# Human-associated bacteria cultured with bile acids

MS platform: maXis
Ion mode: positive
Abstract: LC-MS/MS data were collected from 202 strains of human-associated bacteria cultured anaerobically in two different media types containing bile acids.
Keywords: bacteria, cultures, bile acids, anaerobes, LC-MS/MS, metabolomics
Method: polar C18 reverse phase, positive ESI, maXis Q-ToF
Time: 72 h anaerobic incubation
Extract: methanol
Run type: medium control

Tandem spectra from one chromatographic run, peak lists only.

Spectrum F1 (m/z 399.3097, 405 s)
{"x": [80.9476, 82.0669, 90.9793, 98.9577, 109.1045, 119.9568, 133.0686, 133.9755, 135.0004, 150.9991, 159.0353, 184.8900, 184.9902, 191.9630, 208.2029, 209.0546, 221.1220, 240.8750, 264.2663, 274.0829, 298.9285, 300.2649, 311.9419, 319.1623, 335.9251, 354.3268, 397.1346, 399.3115], "h": [8, 8, 11, 7, 11, 7, 6, 6, 7, 8, 10, 14, 7, 7, 9, 7, 11, 6, 7, 6, 6, 12, 7, 8, 7, 7, 7, 100]}

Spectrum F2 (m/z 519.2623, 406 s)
{"x": [86.0953, 175.9951, 184.0702, 184.9869, 195.0965, 204.9036, 222.9151, 251.0477, 261.2272, 263.8802, 279.1534, 283.9388, 293.1141, 295.1548, 306.1156, 307.1079, 343.9625, 344.7895, 355.9380, 363.1738, 385.0168, 461.3865, 473.1083, 475.2739, 503.3359, 517.3203, 517.3759, 519.2616], "h": [11, 10, 34, 14, 8, 9, 12, 8, 13, 12, 9, 8, 9, 10, 10, 20, 8, 8, 10, 13, 8, 9, 11, 9, 8, 20, 23, 100]}

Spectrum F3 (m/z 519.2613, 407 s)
{"x": [82.9446, 86.0956, 104.1055, 123.1151, 165.8978, 166.0489, 170.0596, 184.0719, 190.9025, 200.0243, 250.0538, 251.0491, 258.1146, 260.0735, 289.0360, 298.0877, 300.1732, 305.0674, 319.2111, 340.1424, 363.1812, 377.3237, 453.2646, 465.3155, 486.3401, 503.5541, 517.3685, 519.2582], "h": [6, 6, 16, 5, 6, 6, 8, 25, 6, 6, 7, 6, 7, 6, 5, 5, 6, 4, 5, 4, 6, 7, 6, 4, 4, 7, 32, 100]}

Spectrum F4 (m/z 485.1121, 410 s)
{"x": [80.9468, 90.9753, 128.9920, 147.0629, 156.9592, 181.0868, 183.0430, 197.0727, 208.9409, 212.0448, 220.9180, 245.0812, 251.0891, 285.1115, 333.1946, 339.1021, 346.7859, 355.1700, 370.1713, 389.2412, 409.3858, 410.3789, 425.0443, 449.1008, 456.4176, 482.2718, 483.3821, 485.1158], "h": [17, 10, 10, 9, 11, 11, 11, 10, 9, 8, 9, 8, 14, 9, 10, 9, 8, 8, 10, 9, 9, 9, 9, 10, 11, 10, 9, 100]}

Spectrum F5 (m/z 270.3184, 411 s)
{"x": [80.9463, 102.0901, 138.0977, 161.0942, 162.0643, 172.0334, 184.2037, 186.2204, 187.2255, 188.0936, 189.9954, 210.0985, 231.1274, 244.9976, 247.2289, 256.0937, 270.3159], "h": [2, 3, 3, 2, 3, 7, 2, 30, 6, 2, 4, 3, 4, 2, 2, 4, 100]}

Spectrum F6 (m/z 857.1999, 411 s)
{"x": [89.0577, 109.1063, 119.9563, 184.0728, 226.9512, 250.1800, 257.1650, 282.2875, 306.3433, 316.2723, 375.2186, 449.2921, 461.2838, 461.3487, 484.1395, 508.2868, 519.2740, 520.9935, 599.9865, 619.1552, 625.1318, 668.0997, 677.4866, 693.4186, 853.5734, 854.7451, 855.1993, 857.2011], "h": [10, 11, 12, 25, 14, 8, 14, 10, 11, 12, 11, 13, 10, 9, 10, 10, 9, 9, 9, 10, 8, 10, 8, 9, 12, 12, 100, 74]}

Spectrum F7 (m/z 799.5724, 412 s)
{"x": [86.0977, 140.0700, 169.1252, 184.0729, 209.1566, 213.1686, 227.1413, 242.1976, 245.1564, 320.2533, 337.2489, 355.2621, 356.2691, 357.2553, 373.2786, 527.1176, 583.0684, 588.1608, 657.5184, 709.5101, 710.5162, 727.5275, 728.5438, 735.4932, 795.5576, 795.5986, 796.5355, 797.0092], "h": [4, 2, 2, 76, 3, 3, 4, 2, 3, 3, 8, 100, 31, 3, 8, 2, 3, 2, 2, 5, 4, 4, 6, 3, 3, 2, 7, 2]}

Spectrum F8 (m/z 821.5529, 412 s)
{"x": [98.9823, 166.0633, 176.1337, 184.0728, 185.0777, 216.0985, 284.8152, 328.9561, 329.2916, 356.0778, 409.9304, 415.2967, 461.2874, 464.2688, 470.3359, 483.2453, 484.1734, 500.1471, 516.2601, 523.8226, 572.6787, 642.5795, 646.3383, 650.4418, 729.8091, 775.9668, 819.5494, 821.5545], "h": [2, 3, 3, 100, 7, 2, 2, 2, 3, 2, 2, 3, 3, 3, 3, 3, 3, 3, 3, 3, 3, 3, 3, 3, 2, 3, 3, 82]}

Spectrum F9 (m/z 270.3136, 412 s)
{"x": [86.1045, 115.9645, 121.0998, 134.9995, 137.1352, 139.0282, 143.0825, 149.1319, 184.2045, 186.2231, 187.2292, 207.8822, 214.2181, 217.8667, 218.0342, 218.8695, 239.1218, 254.2459, 268.2730, 270.3174], "h": [3, 3, 2, 3, 3, 2, 2, 3, 3, 41, 6, 3, 3, 3, 2, 1, 2, 2, 2, 100]}

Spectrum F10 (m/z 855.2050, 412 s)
{"x": [86.0959, 189.0049, 223.0612, 283.0170, 337.1776, 348.0632, 356.0735, 357.0640, 374.1042, 432.9868, 498.9036, 500.9576, 523.3290, 546.2817, 574.3198, 586.1848, 609.1772, 668.5815, 669.6153, 670.6125, 715.9558, 734.9665, 793.6046, 794.5953, 795.6080, 797.6388, 852.9886, 855.2045], "h": [8, 8, 7, 15, 11, 10, 17, 8, 7, 12, 9, 7, 13, 8, 7, 8, 7, 8, 8, 21, 12, 8, 7, 14, 14, 12, 7, 100]}

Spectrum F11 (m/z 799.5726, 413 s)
{"x": [135.1244, 140.0677, 145.1004, 147.1186, 184.0741, 193.1151, 201.0338, 235.0408, 242.9458, 245.1590, 247.1612, 260.1645, 320.2175, 336.9370, 338.2505, 353.2441, 355.2646, 356.2715, 373.2721, 374.2787, 464.3408, 598.5244, 662.6204, 709.5016, 727.5214, 744.4123, 745.5475, 796.7589], "h": [4, 3, 3, 3, 59, 3, 3, 3, 3, 3, 4, 3, 3, 3, 3, 3, 100, 26, 5, 3, 3, 3, 3, 3, 8, 3, 5, 3]}

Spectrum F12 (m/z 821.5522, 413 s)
{"x": [80.9480, 86.0971, 153.9775, 184.0732, 185.0726, 186.0813, 241.0975, 299.1996, 303.0416, 386.7794, 405.2644, 409.8418, 419.2339, 449.2544, 479.2841, 499.1629, 520.2595, 562.4510, 616.1734, 632.9896, 639.3915, 642.5800, 733.9843, 803.6093, 817.6604, 819.0278, 819.4854, 821.5491], "h": [3, 7, 2, 100, 5, 3, 4, 2, 2, 3, 3, 3, 3, 3, 2, 3, 3, 3, 3, 3, 3, 4, 3, 3, 5, 3, 2, 46]}

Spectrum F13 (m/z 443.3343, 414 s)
{"x": [80.9458, 88.9965, 96.0872, 119.0863, 135.1204, 149.1299, 166.0571, 170.0859, 178.0698, 179.0678, 183.0319, 188.1445, 194.0914, 205.1211, 226.1047, 229.1024, 242.8408, 273.2254, 277.0280, 283.1278, 288.1451, 297.8022, 302.1818, 326.1435, 344.1051, 371.2881, 441.3530, 443.3308], "h": [8, 7, 8, 7, 9, 7, 7, 5, 9, 9, 5, 7, 7, 8, 8, 5, 7, 8, 6, 9, 7, 6, 8, 6, 10, 6, 8, 100]}

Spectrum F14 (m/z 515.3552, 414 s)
{"x": [106.0723, 107.9664, 128.9517, 156.0402, 160.0471, 184.8888, 196.9192, 228.9484, 239.9652, 252.8803, 253.1399, 255.1624, 256.2583, 257.2725, 259.8159, 264.2722, 282.2699, 283.2812, 285.2754, 307.0456, 318.1399, 328.0427, 349.3764, 378.2402, 430.3748, 512.5056, 513.3318, 515.3588], "h": [8, 6, 13, 8, 7, 8, 9, 10, 8, 9, 9, 11, 7, 12, 8, 11, 8, 10, 7, 7, 8, 7, 7, 9, 7, 10, 9, 100]}

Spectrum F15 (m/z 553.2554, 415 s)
{"x": [97.1008, 125.0214, 144.9857, 155.0648, 174.0103, 183.0556, 187.0336, 198.9705, 211.1692, 216.9203, 251.0283, 283.2560, 284.8180, 288.0258, 291.8926, 311.2944, 312.3070, 322.1360, 334.9695, 345.2671, 353.2607, 383.3383, 419.1858, 437.2652, 550.6320, 551.3010, 551.6368, 553.2563], "h": [5, 4, 5, 4, 6, 5, 4, 4, 6, 9, 4, 4, 4, 5, 4, 7, 5, 4, 4, 4, 9, 5, 7, 7, 31, 5, 9, 100]}

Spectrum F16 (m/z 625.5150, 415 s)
{"x": [289.9415, 331.9523, 333.9476, 351.9632, 371.9804, 382.3376, 393.9715, 395.9696, 413.9775, 415.9720, 455.9878, 475.9939, 477.9897, 478.9959, 540.0048, 541.0136, 558.0190, 622.0286, 623.0316, 623.2281], "h": [1, 2, 1, 1, 1, 2, 5, 1, 2, 3, 3, 4, 6, 1, 14, 3, 5, 100, 23, 1]}

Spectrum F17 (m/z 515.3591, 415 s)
{"x": [80.9461, 82.9489, 105.0694, 108.0572, 123.1115, 132.0966, 184.8859, 188.0341, 209.1036, 210.1866, 242.8436, 252.8752, 257.2599, 275.1053, 275.1660, 301.0042, 363.1887, 379.3401, 387.2834, 400.9500, 403.3294, 434.2282, 444.2251, 467.3408, 469.3554, 473.3615, 513.3492, 515.3563], "h": [13, 10, 11, 7, 7, 8, 15, 10, 10, 9, 6, 8, 7, 9, 7, 8, 9, 8, 8, 9, 7, 6, 8, 8, 14, 12, 6, 100]}

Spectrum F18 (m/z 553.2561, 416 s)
{"x": [91.9712, 95.0833, 107.0506, 176.1082, 199.0333, 216.9869, 224.0792, 247.0588, 249.1438, 257.1225, 280.2628, 285.1141, 309.2069, 312.3319, 341.1372, 353.2617, 354.2769, 373.0332, 375.1949, 394.1271, 419.1845, 420.1905, 437.2476, 441.3243, 479.2412, 550.6282, 551.6345, 553.2570], "h": [2, 2, 3, 3, 2, 3, 4, 2, 3, 3, 3, 2, 3, 2, 2, 6, 2, 2, 2, 2, 9, 4, 3, 2, 2, 19, 12, 100]}

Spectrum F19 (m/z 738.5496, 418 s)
{"x": [80.9488, 86.0979, 98.9841, 124.9976, 158.9663, 184.0721, 185.0795, 200.9490, 211.0882, 223.0884, 242.8527, 296.1163, 300.9894, 323.1455, 335.1500, 371.1841, 385.1533, 417.9882, 494.3307, 557.1191, 564.8350, 602.9817, 673.4984, 691.4868, 735.4985, 736.4636, 736.5120, 738.5458], "h": [2, 4, 2, 2, 3, 11, 5, 2, 3, 3, 3, 3, 3, 4, 3, 3, 2, 3, 3, 3, 4, 3, 5, 3, 9, 6, 3, 100]}

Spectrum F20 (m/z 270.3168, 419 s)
{"x": [83.0850, 85.0957, 100.1107, 102.1255, 116.9672, 118.0874, 121.0997, 142.1567, 158.1559, 159.1549, 184.2091, 184.9775, 186.2204, 187.2241, 189.1033, 191.0835, 191.9970, 192.9147, 197.1311, 201.8681, 209.1387, 213.1757, 226.2510, 230.1393, 254.1771, 268.2773, 270.3175], "h": [1, 2, 2, 4, 1, 2, 1, 1, 4, 1, 4, 1, 19, 8, 2, 1, 1, 2, 1, 1, 1, 2, 1, 1, 1, 1, 100]}
